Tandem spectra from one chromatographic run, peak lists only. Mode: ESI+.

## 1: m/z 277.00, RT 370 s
277.05 999

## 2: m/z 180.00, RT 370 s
136.01 999
103.00 869
55.91 800
94.02 623

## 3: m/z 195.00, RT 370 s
149.01 999
66.01 665
79.02 546
55.91 459

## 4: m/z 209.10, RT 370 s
132.84 999
149.84 466
190.85 428
177.83 302
167.84 254
72.90 228
71.89 165
160.84 164
209.02 140
150.85 139
208.85 117
172.85 85
209.00 70
180.98 65

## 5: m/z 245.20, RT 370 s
155.92 999
70.03 670
74.90 231

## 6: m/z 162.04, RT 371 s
55.91 999
98.91 970
70.91 669
72.90 617
57.91 577
71.89 459
89.90 411
62.95 287
58.91 277
59.90 112
99.92 108
74.90 62
54.92 54

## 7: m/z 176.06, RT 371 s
55.91 999
56.91 320
72.90 280
89.90 233
117.88 193
71.89 104
72.68 70
71.90 69
55.94 61
101.89 55
111.91 43
100.88 41
72.69 23

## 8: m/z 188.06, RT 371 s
146.82 999
129.83 867
56.91 813
55.90 759
129.82 578
101.91 512
97.93 502
93.01 489
116.01 410
101.89 384
98.93 379
72.90 325
56.90 287

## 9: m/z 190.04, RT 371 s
56.91 999
55.90 660
148.83 539

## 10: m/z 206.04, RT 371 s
72.90 999
55.91 628
89.90 247

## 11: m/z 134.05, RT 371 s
57.91 999
74.90 855
70.91 698
92.86 123
77.00 112

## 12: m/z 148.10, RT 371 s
132.02 999
90.86 829
71.89 369

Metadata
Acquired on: ABI Sciex 5600 TripleTOF
Material: tryptophan metabolite calibration standards
Run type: standard
Method: reversed phase C18 UPLC, ABI Sciex 5600 TripleTOF
This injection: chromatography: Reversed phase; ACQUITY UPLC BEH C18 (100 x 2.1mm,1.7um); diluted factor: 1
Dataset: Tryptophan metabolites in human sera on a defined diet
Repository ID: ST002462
